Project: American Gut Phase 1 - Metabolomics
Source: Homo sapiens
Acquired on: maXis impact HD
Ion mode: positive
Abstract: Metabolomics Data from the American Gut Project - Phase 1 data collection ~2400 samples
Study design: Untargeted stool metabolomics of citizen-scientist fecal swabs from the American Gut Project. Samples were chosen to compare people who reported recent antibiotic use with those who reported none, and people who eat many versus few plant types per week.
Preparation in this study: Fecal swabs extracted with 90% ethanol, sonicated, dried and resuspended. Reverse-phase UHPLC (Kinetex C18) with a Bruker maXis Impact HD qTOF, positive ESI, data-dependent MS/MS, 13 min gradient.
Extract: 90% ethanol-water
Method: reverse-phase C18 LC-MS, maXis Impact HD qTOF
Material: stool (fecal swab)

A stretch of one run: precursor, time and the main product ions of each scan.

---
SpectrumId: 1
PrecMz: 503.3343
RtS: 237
x: [102.068, 119.085, 123.116, 124.082, 149.101, 151.035, 163.085, 169.052, 177.089, 177.116, 179.043, 189.167, 195.120, 199.111, 203.176, 217.156, 221.134, 228.135, 247.133, 251.180, 265.145, 276.156, 287.236, 308.188, 316.197, 345.236, 431.238, 439.319, 455.333, 466.282, 473.321, 485.325, 499.232, 501.273, 501.321, 503.338]
abundance: [5, 5, 5, 7, 5, 4, 4, 4, 4, 5, 4, 3, 4, 4, 5, 4, 6, 4, 10, 3, 5, 6, 3, 5, 4, 3, 4, 4, 4, 4, 4, 6, 3, 6, 9, 100]

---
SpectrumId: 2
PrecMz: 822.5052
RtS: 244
x: [89.060, 117.053, 117.091, 172.105, 177.083, 180.091, 197.113, 204.130, 215.125, 216.128, 233.156, 241.146, 259.154, 303.178, 330.206, 362.212, 367.243, 372.123, 377.218, 382.144, 393.072, 433.238, 435.257, 461.274, 467.026, 533.276, 567.253, 581.018, 618.215, 675.901, 743.730, 778.508, 785.341, 794.153, 805.486, 822.511]
abundance: [6, 5, 4, 5, 4, 4, 6, 4, 34, 9, 4, 4, 22, 8, 4, 4, 4, 5, 7, 6, 6, 4, 4, 4, 4, 4, 5, 4, 4, 4, 5, 4, 4, 4, 6, 100]

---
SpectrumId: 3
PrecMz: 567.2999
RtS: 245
x: [80.054, 89.060, 119.094, 133.085, 133.971, 134.094, 144.074, 146.095, 155.099, 161.130, 166.089, 167.094, 168.109, 177.112, 243.168, 251.134, 254.146, 265.144, 275.111, 276.166, 295.167, 298.165, 302.863, 315.165, 325.692, 331.205, 369.242, 393.214, 434.149, 438.972, 534.299, 547.305, 549.235, 565.065, 565.323, 567.304]
abundance: [9, 62, 12, 51, 12, 9, 11, 19, 16, 22, 10, 14, 17, 17, 11, 10, 24, 20, 10, 12, 13, 10, 13, 10, 11, 10, 10, 10, 11, 10, 10, 25, 10, 10, 48, 100]

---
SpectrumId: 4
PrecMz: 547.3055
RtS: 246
x: [80.057, 87.028, 89.059, 102.068, 113.058, 115.074, 117.090, 133.085, 147.114, 155.096, 177.108, 199.127, 201.109, 218.093, 219.122, 233.021, 243.145, 261.157, 271.160, 309.156, 314.966, 335.033, 338.880, 371.214, 373.189, 396.771, 419.228, 426.922, 444.896, 501.046, 504.123, 543.367, 544.323, 544.803, 545.311, 547.309]
abundance: [2, 2, 26, 5, 3, 4, 4, 25, 2, 4, 10, 11, 3, 2, 6, 3, 2, 3, 3, 3, 2, 3, 3, 2, 2, 3, 3, 2, 2, 3, 2, 2, 4, 4, 3, 100]

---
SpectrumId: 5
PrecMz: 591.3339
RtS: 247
x: [81.031, 89.061, 102.068, 109.100, 122.098, 124.079, 133.084, 144.079, 145.086, 150.019, 175.093, 177.110, 188.100, 189.106, 197.099, 200.134, 206.772, 214.063, 219.174, 232.172, 243.144, 254.140, 265.160, 298.168, 350.217, 381.051, 392.759, 453.289, 576.331, 588.309, 588.358, 588.843, 589.100, 589.280, 589.344, 591.333]
abundance: [4, 11, 5, 3, 4, 11, 11, 7, 4, 4, 5, 8, 5, 4, 4, 6, 5, 4, 4, 5, 6, 4, 5, 4, 5, 4, 5, 4, 5, 7, 7, 4, 5, 4, 6, 100]

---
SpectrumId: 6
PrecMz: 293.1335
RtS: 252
x: [119.078, 133.100, 145.094, 155.142, 155.976, 171.100, 215.129, 231.141, 233.109, 235.165, 256.152, 260.862, 265.183, 291.146, 291.268, 293.134]
abundance: [8, 5, 7, 11, 9, 9, 11, 5, 18, 11, 8, 12, 7, 9, 12, 100]

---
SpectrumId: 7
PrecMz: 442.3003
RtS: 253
x: [89.059, 99.076, 109.100, 115.071, 133.082, 143.105, 143.167, 144.108, 309.166, 310.119, 325.071, 352.998, 395.785, 408.944, 425.269, 426.235, 426.272, 427.271, 442.298]
abundance: [7, 3, 5, 3, 4, 100, 3, 13, 3, 4, 3, 3, 3, 3, 20, 5, 7, 4, 19]

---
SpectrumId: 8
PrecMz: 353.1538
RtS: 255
x: [93.065, 95.089, 109.063, 109.101, 110.104, 133.100, 135.079, 140.072, 142.075, 151.107, 167.939, 175.111, 193.028, 211.127, 233.119, 235.135, 281.141, 293.130, 294.137, 295.151, 331.951, 351.215, 353.157]
abundance: [6, 7, 15, 7, 9, 7, 7, 17, 7, 15, 5, 7, 9, 6, 10, 8, 5, 13, 5, 15, 5, 11, 100]

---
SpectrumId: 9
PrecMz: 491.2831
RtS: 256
x: [89.058, 120.079, 121.083, 133.086, 140.104, 144.109, 149.129, 155.112, 159.114, 162.133, 165.087, 172.120, 186.066, 224.063, 231.101, 237.076, 245.202, 265.170, 273.220, 299.796, 310.005, 316.829, 355.165, 375.201, 430.329, 431.325, 435.198, 445.269, 448.117, 460.264, 463.674, 483.309, 488.342, 489.310, 489.364, 491.283]
abundance: [1, 1, 1, 2, 1, 2, 1, 1, 1, 1, 2, 1, 1, 1, 1, 2, 1, 1, 1, 1, 2, 2, 1, 1, 7, 1, 1, 1, 1, 1, 1, 1, 2, 2, 1, 100]

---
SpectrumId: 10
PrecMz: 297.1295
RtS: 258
x: [95.082, 121.099, 159.111, 161.131, 235.126, 235.166, 237.112, 243.212, 250.225, 257.058, 268.944, 279.220, 295.124, 295.157, 297.127]
abundance: [18, 7, 9, 9, 9, 7, 6, 9, 7, 6, 5, 9, 7, 29, 100]

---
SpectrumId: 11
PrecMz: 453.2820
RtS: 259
x: [89.062, 135.117, 147.114, 151.009, 155.106, 159.109, 173.100, 173.133, 187.150, 191.180, 193.111, 194.119, 200.139, 207.134, 211.131, 215.101, 265.201, 271.119, 276.122, 280.158, 281.228, 296.188, 305.215, 336.162, 351.070, 351.093, 351.257, 393.147, 394.161, 396.976, 399.279, 415.827, 417.262, 438.342, 451.259, 453.282]
abundance: [5, 4, 4, 4, 4, 4, 5, 7, 4, 4, 4, 4, 4, 5, 4, 9, 5, 4, 5, 5, 4, 4, 4, 5, 4, 5, 4, 5, 6, 4, 4, 4, 5, 4, 12, 100]

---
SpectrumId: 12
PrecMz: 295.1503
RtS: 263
x: [95.083, 133.102, 153.107, 176.109, 213.155, 229.184, 235.130, 247.198, 253.029, 275.203, 277.212, 287.102, 292.070, 295.154]
abundance: [7, 16, 9, 7, 10, 5, 22, 6, 8, 11, 6, 9, 12, 100]

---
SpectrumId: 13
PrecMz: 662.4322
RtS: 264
x: [102.065, 124.079, 133.085, 143.104, 144.106, 155.098, 168.107, 177.112, 179.121, 209.082, 210.125, 275.187, 297.161, 307.159, 329.102, 336.715, 357.211, 363.121, 368.179, 385.085, 395.164, 407.253, 449.285, 520.651, 532.162, 557.225, 579.875, 601.332, 601.978, 636.182, 637.959, 643.237, 645.404, 646.400, 647.916, 662.438]
abundance: [3, 4, 15, 100, 6, 5, 5, 6, 6, 4, 4, 4, 3, 4, 5, 4, 3, 3, 4, 3, 5, 4, 3, 4, 3, 4, 4, 4, 4, 4, 4, 4, 8, 6, 4, 50]

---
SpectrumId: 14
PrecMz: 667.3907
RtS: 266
x: [80.053, 87.042, 89.059, 133.083, 146.090, 155.095, 163.027, 166.087, 171.139, 177.110, 199.893, 230.133, 234.128, 240.107, 245.932, 248.798, 254.144, 265.165, 302.177, 320.376, 325.930, 351.209, 353.196, 412.449, 429.141, 440.292, 474.184, 497.280, 521.286, 524.295, 529.728, 585.033, 623.324, 662.055, 667.393]
abundance: [6, 6, 26, 15, 7, 4, 3, 4, 3, 8, 4, 4, 5, 3, 3, 4, 7, 5, 5, 3, 3, 3, 5, 6, 3, 3, 3, 3, 3, 3, 4, 3, 3, 6, 100]

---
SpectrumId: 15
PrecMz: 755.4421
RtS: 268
x: [80.054, 89.061, 115.071, 131.066, 132.070, 133.090, 144.110, 146.095, 171.102, 171.137, 184.022, 188.132, 214.035, 232.942, 252.129, 265.165, 272.143, 295.930, 297.038, 338.850, 391.192, 395.158, 477.432, 497.159, 502.235, 572.356, 624.073, 632.365, 673.091, 678.920, 712.446, 714.940, 738.889, 746.750, 753.441, 755.445]
abundance: [7, 6, 6, 6, 6, 13, 7, 14, 6, 12, 6, 7, 6, 6, 11, 8, 6, 9, 7, 8, 10, 6, 7, 7, 8, 6, 12, 7, 6, 6, 6, 8, 6, 7, 9, 100]

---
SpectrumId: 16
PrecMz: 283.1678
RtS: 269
x: [77.040, 89.057, 95.084, 107.048, 115.962, 121.103, 133.063, 134.066, 147.077, 164.044, 165.106, 171.113, 175.104, 177.117, 189.126, 190.136, 209.092, 226.019, 233.048, 252.109, 261.861, 263.071, 265.252, 281.208, 283.166]
abundance: [7, 5, 6, 100, 4, 6, 8, 4, 18, 5, 4, 5, 4, 11, 22, 5, 4, 9, 4, 8, 5, 4, 3, 5, 72]

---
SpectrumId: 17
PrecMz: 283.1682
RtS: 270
x: [107.048, 108.053, 121.065, 133.062, 133.083, 145.073, 147.079, 149.102, 175.116, 189.126, 205.106, 240.133, 240.910, 242.113, 281.149, 283.167]
abundance: [100, 5, 7, 13, 4, 3, 9, 3, 3, 8, 4, 3, 4, 4, 4, 59]

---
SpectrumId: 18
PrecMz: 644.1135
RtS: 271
x: [87.042, 89.059, 102.066, 111.075, 113.054, 122.065, 124.080, 133.085, 134.086, 146.094, 155.100, 168.108, 175.097, 177.112, 178.114, 199.121, 210.118, 219.003, 230.140, 232.128, 235.040, 252.734, 254.136, 278.147, 283.176, 338.213, 340.708, 353.227, 387.153, 393.206, 419.221, 576.342, 609.391, 613.335, 627.877, 641.266]
abundance: [9, 80, 26, 10, 9, 18, 46, 100, 17, 34, 9, 19, 33, 54, 13, 28, 19, 10, 10, 17, 9, 13, 10, 10, 14, 9, 10, 14, 9, 15, 9, 10, 10, 9, 19, 12]

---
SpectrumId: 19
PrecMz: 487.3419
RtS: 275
x: [109.062, 109.104, 110.039, 117.073, 119.086, 132.094, 133.101, 135.115, 139.110, 146.105, 154.076, 159.113, 173.141, 175.145, 176.890, 177.102, 179.138, 187.148, 189.146, 201.129, 204.150, 219.136, 266.144, 268.171, 268.218, 285.225, 323.125, 327.191, 337.255, 383.254, 401.260, 410.060, 473.325, 485.292, 485.351, 487.345]
abundance: [3, 3, 4, 3, 5, 2, 4, 4, 3, 3, 2, 3, 3, 4, 3, 3, 3, 4, 2, 4, 2, 11, 3, 3, 2, 5, 2, 3, 3, 2, 4, 3, 3, 3, 3, 100]

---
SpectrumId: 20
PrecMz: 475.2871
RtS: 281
x: [100.112, 130.869, 133.076, 147.117, 167.066, 178.998, 191.078, 193.050, 199.026, 201.137, 203.138, 205.155, 207.061, 208.074, 215.139, 237.075, 237.146, 246.023, 247.165, 256.180, 271.212, 272.849, 339.190, 381.072, 383.331, 399.233, 401.216, 429.290, 444.149, 457.342, 472.281, 472.357, 473.085, 473.128, 473.292, 475.290]
abundance: [6, 11, 8, 9, 7, 9, 8, 13, 8, 9, 10, 7, 9, 9, 9, 10, 8, 8, 9, 7, 8, 8, 8, 7, 6, 8, 7, 8, 6, 8, 9, 7, 11, 7, 18, 100]

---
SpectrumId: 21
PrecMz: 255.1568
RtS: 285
x: [95.085, 122.070, 122.112, 130.131, 141.086, 155.060, 169.929, 173.138, 196.137, 197.047, 199.112, 199.155, 200.121, 212.067, 222.107, 231.113, 249.124, 255.154]
abundance: [8, 6, 12, 5, 8, 6, 12, 10, 8, 6, 7, 11, 10, 5, 10, 12, 10, 100]

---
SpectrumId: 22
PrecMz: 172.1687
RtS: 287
x: [83.087, 155.972, 172.167]
abundance: [5, 5, 100]

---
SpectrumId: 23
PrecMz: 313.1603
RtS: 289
x: [79.052, 95.085, 99.080, 105.075, 109.104, 123.080, 137.061, 149.965, 151.110, 153.120, 156.983, 165.125, 171.062, 175.156, 199.034, 223.093, 227.061, 270.973, 276.186, 277.146, 277.220, 289.138, 293.216, 309.079, 311.121, 311.155, 311.182, 311.226, 311.249, 313.163]
abundance: [10, 7, 8, 8, 6, 9, 7, 8, 6, 6, 14, 8, 6, 12, 8, 7, 6, 12, 9, 6, 9, 8, 7, 8, 6, 6, 7, 9, 10, 100]

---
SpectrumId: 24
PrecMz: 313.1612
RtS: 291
x: [127.926, 131.086, 133.105, 147.044, 153.048, 159.085, 173.071, 209.115, 225.189, 237.111, 241.066, 249.177, 252.234, 254.248, 255.171, 268.233, 269.124, 284.161, 295.194, 295.224, 311.050, 311.124, 311.177, 311.219, 313.161]
abundance: [3, 3, 4, 3, 3, 6, 4, 4, 3, 15, 2, 4, 4, 4, 3, 4, 6, 3, 3, 4, 4, 3, 5, 8, 100]

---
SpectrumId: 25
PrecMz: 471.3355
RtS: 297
x: [171.137, 172.140, 453.305, 454.310, 471.336]
abundance: [100, 10, 14, 4, 4]

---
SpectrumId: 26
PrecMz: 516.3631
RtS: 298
x: [89.059, 133.084, 171.137, 172.141, 497.332, 498.335, 514.359]
abundance: [4, 4, 100, 11, 17, 4, 22]

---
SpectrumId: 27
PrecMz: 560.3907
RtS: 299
x: [89.060, 133.085, 171.137, 172.141, 541.357, 542.359, 558.384]
abundance: [5, 6, 100, 12, 18, 5, 37]

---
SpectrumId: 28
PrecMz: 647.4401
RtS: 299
x: [89.059, 133.084, 171.137, 172.140, 629.412, 630.419, 647.439]
abundance: [7, 8, 100, 11, 11, 3, 17]

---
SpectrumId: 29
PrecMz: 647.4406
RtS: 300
x: [89.059, 133.085, 171.137, 172.141, 629.414, 630.413, 647.440]
abundance: [6, 8, 100, 11, 11, 3, 16]

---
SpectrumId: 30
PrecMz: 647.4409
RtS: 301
x: [89.059, 133.084, 171.137, 172.141, 177.112, 629.411, 630.414, 647.439]
abundance: [6, 8, 100, 10, 3, 17, 5, 27]

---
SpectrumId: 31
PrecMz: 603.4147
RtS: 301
x: [89.059, 133.085, 171.137, 172.140, 177.112, 585.385, 586.385, 603.414]
abundance: [7, 8, 100, 11, 3, 13, 4, 11]

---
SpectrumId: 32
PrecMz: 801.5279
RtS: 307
x: [411.250, 412.253, 413.263, 414.271, 799.516, 801.525]
abundance: [100, 26, 25, 6, 5, 5]

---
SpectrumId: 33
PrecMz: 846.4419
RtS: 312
x: [107.084, 115.071, 119.086, 129.053, 135.080, 147.064, 155.074, 173.083, 177.161, 187.115, 191.176, 274.143, 281.135, 282.142, 321.177, 323.259, 343.135, 343.277, 347.268, 360.153, 362.187, 405.172, 411.947, 415.211, 416.213, 428.296, 432.235, 433.260, 433.723, 437.123, 437.195, 440.826, 454.179, 795.363, 825.407, 842.436]
abundance: [6, 7, 100, 15, 64, 7, 5, 6, 5, 10, 9, 6, 45, 5, 9, 5, 12, 5, 5, 5, 6, 5, 9, 95, 37, 5, 51, 5, 6, 8, 59, 5, 6, 6, 6, 6]

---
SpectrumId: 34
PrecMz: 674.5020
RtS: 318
x: [87.041, 117.090, 131.068, 136.050, 155.085, 175.131, 197.145, 199.155, 229.815, 251.173, 255.170, 265.146, 281.041, 291.212, 295.184, 310.227, 324.203, 344.864, 357.152, 374.108, 387.259, 413.074, 421.305, 425.301, 483.931, 587.395, 595.368, 600.316, 603.283, 633.341, 635.369, 657.478, 662.897, 667.369, 672.475, 674.509]
abundance: [8, 25, 12, 8, 11, 22, 19, 9, 11, 8, 8, 12, 10, 8, 12, 9, 12, 10, 44, 11, 8, 9, 9, 17, 10, 13, 11, 10, 11, 9, 11, 22, 12, 8, 9, 100]

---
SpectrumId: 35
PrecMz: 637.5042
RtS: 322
x: [121.099, 133.099, 135.119, 141.090, 153.127, 161.128, 189.167, 191.181, 201.164, 209.189, 221.152, 227.199, 228.203, 229.191, 245.207, 246.210, 247.159, 255.211, 257.187, 261.183, 269.206, 275.203, 283.152, 317.211, 319.229, 339.269, 340.268, 357.279, 358.280, 375.289, 376.295, 519.255, 579.285, 581.255, 634.387, 635.360]
abundance: [9, 10, 4, 4, 3, 7, 4, 14, 4, 14, 6, 68, 7, 6, 4, 6, 3, 4, 5, 3, 4, 4, 4, 4, 5, 12, 3, 100, 30, 10, 8, 4, 7, 3, 6, 3]

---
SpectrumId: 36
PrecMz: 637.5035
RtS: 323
x: [111.116, 121.100, 135.118, 139.111, 145.102, 157.120, 161.133, 175.141, 191.178, 193.122, 209.190, 221.149, 227.199, 228.204, 243.214, 245.210, 257.184, 337.252, 355.258, 357.277, 358.284, 373.270, 374.270, 375.289, 376.291, 519.257, 579.274, 635.421]
abundance: [4, 8, 5, 7, 4, 3, 4, 3, 11, 5, 16, 4, 52, 11, 5, 10, 7, 3, 5, 100, 21, 4, 3, 5, 4, 5, 3, 3]

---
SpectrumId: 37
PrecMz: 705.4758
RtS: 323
x: [121.102, 147.115, 149.131, 201.161, 215.179, 243.213, 247.168, 275.205, 321.257, 337.249, 338.255, 339.266, 355.263, 356.265, 357.278, 358.280, 359.288, 373.272, 374.273, 375.286]
abundance: [4, 4, 3, 4, 3, 6, 3, 5, 4, 8, 6, 5, 21, 8, 100, 21, 3, 18, 5, 10]

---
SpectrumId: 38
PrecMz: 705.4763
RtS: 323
x: [135.115, 149.135, 181.124, 187.148, 195.135, 203.179, 207.142, 213.163, 215.178, 243.211, 247.167, 319.240, 337.253, 338.251, 339.270, 355.263, 356.266, 357.277, 358.279, 359.289, 373.273, 374.277, 375.289]
abundance: [4, 4, 3, 3, 4, 3, 3, 4, 5, 4, 5, 3, 22, 7, 4, 49, 14, 100, 29, 3, 38, 24, 10]

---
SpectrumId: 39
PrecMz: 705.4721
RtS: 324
x: [119.083, 121.100, 123.119, 131.083, 133.099, 145.100, 149.131, 159.114, 161.131, 173.133, 175.149, 195.137, 215.180, 227.180, 229.193, 243.177, 247.169, 267.206, 275.198, 279.215, 321.253, 337.254, 338.257, 339.260, 355.262, 356.267, 357.277, 358.282, 373.274, 374.276, 375.283, 376.297]
abundance: [3, 5, 4, 3, 3, 4, 4, 9, 7, 5, 4, 3, 8, 4, 7, 4, 5, 4, 6, 4, 4, 20, 15, 3, 61, 22, 100, 32, 62, 22, 7, 3]

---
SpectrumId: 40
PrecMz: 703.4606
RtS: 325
x: [135.115, 147.117, 161.130, 167.106, 187.147, 189.164, 199.145, 201.163, 211.149, 213.165, 215.180, 216.179, 219.177, 221.151, 225.160, 229.193, 231.170, 235.169, 243.209, 247.167, 261.194, 269.208, 313.212, 319.243, 337.250, 338.257, 339.271, 355.264, 356.264, 357.148, 357.277, 358.282, 359.281, 373.274, 374.274, 375.290]
abundance: [7, 4, 4, 4, 5, 6, 6, 5, 5, 4, 4, 5, 4, 4, 5, 8, 5, 5, 4, 5, 4, 4, 4, 6, 26, 9, 6, 97, 28, 6, 100, 20, 4, 74, 23, 11]
